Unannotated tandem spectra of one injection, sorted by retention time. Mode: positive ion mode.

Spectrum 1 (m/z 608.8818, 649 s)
major	200.9524, 226.9502
minor	147.0033, 150.1276, 158.9672, 197.9773, 201.9624, 209.0803, 235.1398, 243.9418, 268.9473, 270.9734, 271.0261, 298.9188, 336.9290, 338.8624, 368.8840, 487.4161

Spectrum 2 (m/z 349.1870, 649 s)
major	129.9891, 349.1826
minor	150.1349, 162.0910, 218.0433

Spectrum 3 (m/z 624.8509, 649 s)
major	90.9755, 134.9988, 200.9544, 216.9217, 217.0746, 223.0974, 226.9522, 228.9616, 265.9748, 268.9323, 289.1558, 336.9381, 338.8514, 340.9097, 540.8671
minor	146.9985, 263.1554, 267.1218

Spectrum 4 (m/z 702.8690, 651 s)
major	158.9640, 226.9525, 294.9398, 362.9320, 430.9239
minor	200.9513, 216.9166, 218.9261, 227.2397, 244.9448, 265.9558, 393.2950, 415.2327, 430.3275, 430.8355, 489.4005, 489.4313, 615.0455

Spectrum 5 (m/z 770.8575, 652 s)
major	158.9644, 226.9517, 294.9419, 362.9288, 430.9110
minor	129.9886, 159.9637, 184.0746, 227.9607, 243.9509, 298.9177, 316.8719, 340.2804, 352.9140, 428.9104, 503.9182, 632.8181, 709.8279

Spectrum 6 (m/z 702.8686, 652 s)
major	158.9624, 226.9504, 294.9416, 362.9273
minor	177.0128, 227.9515, 232.9165, 295.9405, 311.0746, 315.1596, 328.8904, 364.9372, 430.9102, 450.3737, 566.8810, 699.5709, 700.0211, 700.6215

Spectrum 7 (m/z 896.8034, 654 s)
major	226.9504, 265.9503, 286.9078, 294.9423, 420.8811, 421.8861, 424.1906, 430.9097, 486.7672, 498.8989, 556.8602, 560.5571, 624.8392, 626.8329, 672.7878, 693.8347, 813.8406, 838.6266

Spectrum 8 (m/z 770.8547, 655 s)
major	226.9516, 362.9234, 430.9175
minor	123.0761, 158.9633, 216.9203, 218.9304, 243.9567, 250.1155, 287.1171, 294.9353, 310.9337, 354.9125, 404.9290, 413.2785, 435.3051, 543.8071, 630.8159

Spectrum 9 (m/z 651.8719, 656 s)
major	129.9861, 158.9606, 192.1726, 200.9527, 226.9514, 242.9293, 243.9339, 244.9461, 294.9437, 310.9301, 311.0038, 311.9276, 338.9447, 351.3411, 377.0297, 378.9217
minor	514.6870, 617.8524

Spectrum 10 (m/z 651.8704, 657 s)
major	106.9507, 107.9636, 114.0628, 158.9607, 174.9393, 175.9604, 200.9519, 216.9179, 226.9491, 242.8450, 243.9381, 311.0107, 311.9329, 322.1394, 326.9024, 336.9251, 342.0771, 464.9025

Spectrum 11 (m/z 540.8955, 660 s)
major	129.9892, 130.9697, 135.0019, 200.9496, 201.9525, 202.9914, 226.9455, 235.1321, 243.9273, 302.9962, 413.3357
minor	242.9213, 249.1017, 265.9816, 270.9739, 333.1895, 473.3484, 539.2932

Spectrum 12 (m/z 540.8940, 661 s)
major	135.0026, 158.9587, 200.9508, 320.8459
minor	124.0887, 129.9812, 198.0730, 200.8584, 201.9542, 221.9666, 226.9490, 228.0684, 337.8627, 362.9259, 405.2029, 479.1984, 509.2892, 539.2097

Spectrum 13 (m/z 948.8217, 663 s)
major	158.9625, 226.9498, 289.1648, 338.9599, 362.9250, 391.9087, 430.9099, 542.9265, 608.8699, 676.8738, 711.3820, 744.8653, 812.8420, 825.8547, 830.7288, 843.3323, 866.5027, 880.8201

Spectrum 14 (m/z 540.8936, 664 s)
major	200.9526
minor	129.9911, 135.0006, 141.8658, 184.8860, 197.0792, 201.9559, 202.9530, 226.9531, 253.1376, 265.1699, 269.9423, 297.1867, 360.2995, 413.2912, 424.9597, 472.2713, 504.3214

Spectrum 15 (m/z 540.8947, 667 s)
major	134.9997, 158.9616, 200.9514, 226.9581, 539.2799
minor	107.9818, 176.9719, 195.1628, 201.9489, 217.9411, 238.1499, 240.1164, 242.9123, 289.1732, 307.1713, 335.1653, 472.7387, 475.4083

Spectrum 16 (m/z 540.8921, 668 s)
major	134.9992, 200.9500, 201.9481, 226.9469
minor	158.9668, 173.0799, 180.0716, 197.9801, 231.0741, 270.9797, 336.9261, 353.8232, 407.2717, 458.7872, 471.3446, 506.8120, 538.5909, 539.3287

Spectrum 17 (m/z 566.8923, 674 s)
major	158.9633, 226.9519
minor	90.9761, 124.0432, 159.9638, 213.0872, 227.9574, 265.9644, 294.9392, 295.1075, 348.9588, 360.1177, 379.9966, 519.2496, 523.4984, 563.8484, 565.3285, 565.3710

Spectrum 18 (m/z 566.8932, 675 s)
major	158.9634, 226.9509, 294.9395
minor	159.9642, 163.0739, 227.1475, 227.9540, 229.9546, 273.8983, 282.2845, 295.9373, 298.9026, 362.9263, 363.1206, 564.2471, 564.3653, 565.2308, 565.2781

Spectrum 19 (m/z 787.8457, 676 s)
major	158.9614, 184.0738, 200.9465, 211.0892, 226.9510, 240.9565, 242.9247, 268.9605, 294.9361, 311.9198, 362.9217, 378.9136, 379.9165, 430.8991, 521.8668, 613.4316, 702.8801, 759.7610

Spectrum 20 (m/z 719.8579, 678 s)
major	158.9659, 226.9531, 243.9413, 294.9429, 378.9183, 446.9096
minor	134.9990, 205.9844, 310.9290, 311.0026, 333.9644, 353.2375, 363.9286, 393.3047, 472.9030, 487.1973, 580.2195, 717.3702

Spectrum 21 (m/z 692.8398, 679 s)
major	158.9635, 200.9543, 216.9258, 226.9539, 294.9465, 336.9277, 353.9196, 354.8951, 404.9107
minor	250.1488, 280.2012, 352.9036, 363.8944, 394.8872, 421.8933, 430.9155, 450.2495, 690.4170

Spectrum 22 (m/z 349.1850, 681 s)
major	137.0986, 238.1045, 287.1571, 349.1819
minor	134.0906, 136.1053, 146.9998, 164.1431, 179.1021, 196.1070, 215.0662, 226.0422, 232.0587, 242.0515, 293.1334, 330.2874, 333.1364, 347.2084

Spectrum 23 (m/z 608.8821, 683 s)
major	200.9509
minor	132.9892, 134.9957, 158.9633, 226.9510, 229.0837, 250.9534, 252.9593, 270.9857, 272.9413, 275.1750, 288.9816, 311.9275, 336.9290, 383.2845, 472.1827, 548.3693, 585.8229

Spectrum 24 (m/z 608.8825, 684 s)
major	200.9516, 226.9508, 336.9259
minor	134.9983, 139.0353, 143.9997, 158.9599, 238.9137, 268.8312, 268.9385, 270.9727, 308.1752, 311.9282, 345.9204, 349.0778, 437.2265, 520.3287, 573.8726

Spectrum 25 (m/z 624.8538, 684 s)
major	129.9887, 158.9627, 181.0840, 197.0704, 200.9506, 216.9249, 218.9201, 224.9404, 226.9518, 227.9543, 261.9645, 270.9782, 297.2856, 298.9281, 336.9229, 340.3539, 357.1589, 430.9100

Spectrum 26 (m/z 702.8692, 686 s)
major	158.9648, 226.9511, 294.9388, 362.9262, 430.9217
minor	227.9571, 282.9111, 296.9504, 296.9973, 300.9062, 305.2404, 336.9294, 353.9165, 362.9779, 426.8354, 591.8797, 699.3943, 700.8160

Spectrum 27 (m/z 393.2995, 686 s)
major	142.9365, 158.9684, 241.0408, 322.0329, 328.1904, 332.2843, 333.1882, 336.3598, 346.1978, 356.3617, 380.2056, 391.2804, 393.3006

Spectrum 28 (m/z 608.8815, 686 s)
major	200.9519, 226.9508
minor	132.9802, 158.9629, 177.0471, 270.9823, 271.9825, 299.0070, 333.1701, 336.9283, 345.1063, 378.9075, 390.9951, 406.2321, 434.2974, 471.0511, 606.3635, 608.8830

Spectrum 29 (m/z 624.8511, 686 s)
major	107.9680, 150.9303, 165.0858, 200.9501, 201.9614, 216.9180, 218.9180, 218.9543, 226.9541, 266.9710, 270.9791, 285.9354, 294.9327, 336.9230, 377.0804, 385.2630, 420.8985, 622.3680

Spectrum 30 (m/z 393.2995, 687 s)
major	90.9749, 107.9635, 140.9444, 158.9598, 180.0676, 189.0483, 193.0921, 227.9643, 233.1710, 249.1122, 274.1819, 280.1489, 281.1657, 335.1774, 368.2087, 372.0378, 374.2020, 391.1948

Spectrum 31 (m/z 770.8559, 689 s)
major	158.9642, 226.9501, 227.9533, 362.9248, 430.9113, 437.8827
minor	135.0003, 185.0744, 216.9238, 267.9727, 294.9373, 295.9307, 359.8518, 360.0482, 364.9305, 498.9030, 598.8494, 640.8313

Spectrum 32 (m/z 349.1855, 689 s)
major	191.0676, 226.0333, 232.0588, 240.2714, 302.2462

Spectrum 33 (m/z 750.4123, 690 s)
major	211.1065, 216.9184, 217.0787, 218.9270, 226.9530, 342.8683, 349.2061, 393.2839, 420.8699, 433.1352, 462.8528, 477.7637, 481.2150, 662.8509, 709.3805, 710.3791, 711.3813, 712.3795

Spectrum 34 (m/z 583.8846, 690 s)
major	158.9639, 217.0259, 226.9498, 243.9430, 379.1377
minor	90.9775, 107.9636, 193.9612, 199.1226, 200.9478, 242.9252, 261.1105, 336.9318, 352.8788, 362.9273, 383.3032, 425.2892, 492.8491

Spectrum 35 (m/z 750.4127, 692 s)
major	709.3709, 710.3741, 711.3754, 712.3864
minor	161.0219, 190.9216, 216.9220, 226.9500, 243.9437, 294.9375, 336.9091, 344.8685, 352.8975, 385.2030, 390.3014, 413.2561, 430.9034, 522.8220

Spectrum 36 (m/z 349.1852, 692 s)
major	121.0990, 226.0374, 232.0507, 242.0513, 319.1276, 349.1810
minor	142.9550, 218.1091, 230.0693, 246.2243, 301.1467, 347.1859, 347.2712

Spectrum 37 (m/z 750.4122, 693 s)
major	226.9526, 709.3720, 710.3804, 711.3735, 712.3832
minor	158.9627, 216.9238, 260.9079, 270.9747, 285.1337, 311.9233, 341.0061, 369.2901, 404.9360, 422.8753, 434.8972, 515.8829, 710.0793

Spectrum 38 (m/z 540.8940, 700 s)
major	139.0374, 158.9582, 200.9523, 201.9595, 202.9494, 226.9520, 237.1080, 266.9643, 269.8857, 339.1904
minor	46.0119, 129.9818, 301.1372, 359.2374, 396.1628, 504.2927, 524.4857, 538.3956

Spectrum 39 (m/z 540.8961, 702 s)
major	158.9595, 200.9526
minor	104.9882, 132.9824, 134.9970, 201.9471, 202.9539, 202.9835, 226.9453, 336.0493, 353.1378, 381.9573, 417.0608, 455.2091, 473.2215, 473.3990, 538.3881, 539.2797

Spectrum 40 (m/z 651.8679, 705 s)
major	158.9722, 200.9534, 226.9526, 243.9474, 378.9143, 649.4482
minor	135.0058, 161.0207, 174.9384, 242.9299, 247.9186, 247.9648, 270.9845, 312.8334, 379.9047, 380.8284, 515.8828, 617.5792

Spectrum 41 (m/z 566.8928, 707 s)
major	158.9645, 226.9517, 294.9398
minor	90.9745, 107.9662, 151.0358, 159.9741, 161.2098, 176.9814, 197.9770, 200.9507, 227.9575, 235.1334, 254.2788, 319.2683, 329.2016, 366.8985, 371.1612

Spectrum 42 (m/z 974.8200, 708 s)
major	200.9467, 226.9510, 244.9160, 362.9310, 422.8781, 426.1502, 430.9172, 431.9336, 455.1046, 498.9062, 566.8991, 566.9485, 580.9273, 634.8811, 643.8409, 693.8494, 702.8707, 706.7997

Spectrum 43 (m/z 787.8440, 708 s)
major	129.9844, 158.9623, 200.9520, 226.9501, 243.9390, 294.9375, 310.9274, 343.1506, 362.9213, 375.9268, 378.9225, 379.9234, 430.9084, 446.9011, 513.0740, 514.9038, 517.0486, 598.8349

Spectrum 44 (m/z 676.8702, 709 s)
major	200.9529
minor	158.9616, 226.9548, 227.9593, 243.9543, 268.9369, 270.9754, 294.9315, 319.1969, 321.1412, 336.9290, 337.9353, 348.0190, 362.9198, 393.3028, 413.2746, 452.8399, 582.8950

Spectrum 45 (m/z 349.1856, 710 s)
major	349.1846
minor	101.0600, 136.0854, 219.0023, 228.0440, 240.0572, 247.1702, 304.1960, 333.1461, 333.2732, 344.7788

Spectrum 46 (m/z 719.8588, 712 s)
major	158.9637, 226.9521, 243.9351, 294.9308, 308.9101, 336.9299, 362.9244, 378.9933, 380.9541, 437.1320, 583.7997, 583.8718
minor	200.9508, 249.1577, 311.9329, 345.8770, 363.9429, 392.8719

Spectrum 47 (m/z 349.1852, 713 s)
major	349.1842
minor	95.0459, 127.1477, 189.1750, 204.0230, 211.0960, 215.1664, 231.0616, 242.0494, 287.1483, 305.2025, 332.1541, 347.1617

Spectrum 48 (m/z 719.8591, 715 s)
major	106.9494, 200.9585, 218.9230, 226.9508, 243.9394, 284.0484, 294.9403, 311.9312, 352.9118, 362.9305, 378.8350, 378.9205, 379.9220, 427.8578, 446.8942, 498.9160
minor	134.9966, 177.0903

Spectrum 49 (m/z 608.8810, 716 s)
major	200.9523, 226.9545
minor	265.9660, 268.9482, 268.9823, 269.9526, 269.9984, 271.0131, 276.9357, 310.9215, 336.9178, 339.0472, 378.9062, 385.1711, 541.3904, 551.3920, 606.4084, 607.2320

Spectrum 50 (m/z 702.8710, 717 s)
major	158.9632, 226.9522, 294.9385, 362.9280
minor	173.0169, 191.1047, 200.9523, 227.9578, 253.2520, 294.9716, 310.0377, 336.9373, 360.9084, 377.1168, 412.2001, 430.9139, 594.8442, 633.5215

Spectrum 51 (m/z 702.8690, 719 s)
major	158.9646, 226.9514, 294.9359, 362.9253
minor	193.1510, 216.9274, 227.9583, 228.9515, 273.1526, 286.9191, 295.0392, 328.8980, 354.8836, 397.2301, 430.9099, 556.8856, 573.8254, 601.8428

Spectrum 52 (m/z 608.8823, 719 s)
major	200.9526, 226.9484
minor	134.9998, 158.9606, 159.9638, 201.9476, 202.9528, 203.0605, 203.0861, 242.1176, 265.9579, 268.9405, 310.9311, 329.2446, 336.9286, 337.9243, 343.2240, 362.9311

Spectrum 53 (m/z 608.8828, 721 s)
major	158.9668, 200.9546, 226.9518, 336.9293
minor	46.9115, 90.9754, 179.0659, 197.9715, 220.9028, 236.9068, 243.9329, 265.9680, 270.9373, 283.2602, 335.1720, 335.2668, 401.2430, 605.9127

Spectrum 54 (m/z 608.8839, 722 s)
major	200.9532, 336.9243
minor	134.1012, 158.9623, 201.0503, 205.0488, 226.9537, 243.9401, 271.9713, 279.1166, 291.1228, 328.0414, 375.9556, 395.2872, 404.9485, 413.0341, 465.2286, 607.3464

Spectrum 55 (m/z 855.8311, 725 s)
major	135.0031, 158.9649, 226.9499, 242.9328, 336.9190, 362.9250, 378.9089, 379.9214, 430.9172, 446.8877, 446.8999, 489.8918, 511.9113, 514.8866, 515.8976, 516.8989, 666.8332, 716.5413

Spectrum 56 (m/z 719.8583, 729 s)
major	226.9523, 243.9394, 310.9292, 311.9367, 376.2766, 378.9024, 598.8277, 668.8404
minor	158.9630, 227.1151, 249.1597, 270.9820, 336.9144, 362.9260, 377.0761, 393.2909, 430.9109, 448.0109

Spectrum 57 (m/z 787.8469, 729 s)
major	90.9771, 158.9603, 200.9574, 226.9506, 228.9724, 243.9448, 265.9637, 272.9775, 344.1528, 379.9067, 394.8923, 430.9134, 446.8891, 447.9086, 448.8960, 448.9297, 498.8907, 514.8979

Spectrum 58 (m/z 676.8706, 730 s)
major	158.9620, 200.9526, 226.9520, 227.9471, 231.0463, 336.9241, 404.9122, 605.6271
minor	125.1338, 135.0053, 294.9516, 309.1962, 335.1785, 353.0823, 378.9264, 380.8930, 407.1997, 447.9023

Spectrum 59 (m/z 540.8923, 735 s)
major	129.9865, 198.9637, 200.9524, 226.9534
minor	135.0031, 158.9686, 203.0010, 216.9216, 247.1289, 265.9547, 270.9992, 290.0729, 300.9170, 336.9280, 338.1695, 351.2266, 535.7774, 538.3093

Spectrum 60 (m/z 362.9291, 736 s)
major	90.9754, 119.0868, 147.1213, 158.9646, 159.9665, 179.1430, 180.1433, 194.1621, 212.0487, 226.9484, 230.0595, 231.0619, 232.0654, 253.0870, 317.2163, 334.2289, 361.2596, 361.3693

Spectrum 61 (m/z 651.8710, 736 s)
major	107.9662, 158.9645, 175.0329, 226.9528, 243.9402, 244.9721, 270.9831, 284.9944, 311.9276, 336.9157, 352.8886, 362.9296, 378.9232, 400.2547, 436.8945, 448.9525, 649.3417
minor	609.9065

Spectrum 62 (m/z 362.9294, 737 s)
major	86.0200, 90.9759, 149.1216, 158.9633, 221.0502, 225.1075, 226.9465, 230.0597, 232.0611, 237.1512, 240.0593, 241.0532, 243.0565, 303.1509, 305.2509, 323.1303, 344.2419, 361.2398

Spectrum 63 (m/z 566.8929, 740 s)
major	158.9627, 226.9502, 227.9503
minor	107.9691, 159.9622, 176.9714, 212.1071, 212.1303, 222.1799, 222.2274, 235.1246, 294.9678, 295.0259, 366.8906, 371.1570, 489.3054, 496.3077, 564.3815

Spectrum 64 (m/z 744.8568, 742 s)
major	140.9553, 158.9659, 200.9511, 226.9482, 228.9495, 336.9229, 362.9146, 401.9359, 404.9152, 472.8964, 498.8897, 540.8762, 541.8647, 608.8691
minor	209.0689, 414.1849, 469.9247, 587.8867

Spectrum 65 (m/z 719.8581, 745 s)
major	158.9621, 226.9495, 242.9218, 243.9383, 311.9288, 362.9253, 378.9131
minor	137.0616, 150.1293, 242.9423, 268.9777, 382.0237, 447.8972, 450.1326, 453.8601, 499.3134, 535.3940, 562.8317

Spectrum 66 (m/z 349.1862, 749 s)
major	349.1822
minor	213.0197, 217.0587, 229.0567, 230.0547, 232.0816, 251.0890, 263.0086, 279.1508, 321.1224, 332.2440, 347.1682

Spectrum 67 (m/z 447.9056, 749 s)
major	106.9469, 107.9665, 158.9620, 173.0709, 227.9646, 259.0891, 330.1976
minor	161.0551, 175.0374, 226.9471, 237.1386, 243.9411, 295.1169, 368.2897, 380.1818, 381.3079, 391.2504, 429.2641

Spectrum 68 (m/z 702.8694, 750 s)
major	158.9621, 226.9505, 294.9363, 362.9216, 430.9105
minor	209.0791, 217.0733, 227.9456, 228.9502, 229.7469, 249.1564, 361.9998, 362.9811, 363.9182, 368.9545, 386.8578, 410.8533, 562.1136

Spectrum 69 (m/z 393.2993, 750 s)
major	107.9657, 109.0998, 120.9898, 158.9606, 179.1023, 183.0631, 189.0430, 197.9677, 200.9470, 205.1183, 209.0791, 216.9179, 225.1130, 281.1727, 319.1816, 333.1659, 338.9666, 391.2188

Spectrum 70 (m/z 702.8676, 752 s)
major	158.9639, 226.9495, 430.9122
minor	87.8862, 90.9764, 179.9733, 201.0503, 294.9352, 319.9733, 362.9161, 363.9259, 428.8576, 487.4721, 501.4380, 533.2559, 589.4668, 637.5782, 659.8701

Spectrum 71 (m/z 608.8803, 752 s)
major	200.9516, 226.9507, 336.9192
minor	129.9854, 150.1234, 183.0944, 197.9778, 201.9509, 227.9573, 250.1455, 265.9594, 269.2110, 307.1395, 352.1378, 394.8978, 430.9042, 465.9090, 605.3824

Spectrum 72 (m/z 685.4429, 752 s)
major	107.9651, 158.9596, 200.9494, 216.9196, 226.9483, 243.9420, 274.8731, 296.9506, 330.1161, 352.8885, 400.2110, 404.9124, 421.9046, 430.9166, 489.8962, 535.2430, 584.8375, 592.8006

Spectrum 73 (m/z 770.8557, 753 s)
major	158.9634, 184.0681, 226.9523, 294.9368, 362.9259, 430.9131
minor	90.9754, 130.9408, 185.0746, 227.9579, 242.9350, 363.9285, 394.3188, 413.2933, 465.0441, 498.8992, 659.8582, 768.4542

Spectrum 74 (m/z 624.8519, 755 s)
major	158.9659, 162.9429, 200.9514, 216.9226, 218.9180, 226.9500, 263.1230, 294.9324, 306.9509, 336.9334, 352.8954, 357.1372, 373.0233, 420.8712
minor	213.1078, 270.9751, 415.1626, 421.9130

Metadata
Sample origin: Acropora yongei
MS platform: maXis
Study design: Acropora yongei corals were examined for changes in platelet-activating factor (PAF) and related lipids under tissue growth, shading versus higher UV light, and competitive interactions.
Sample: material: coral tissue extract; extract: 70% methanol; method: C18 UPLC, positive ESI, maXis Q-TOF
Title: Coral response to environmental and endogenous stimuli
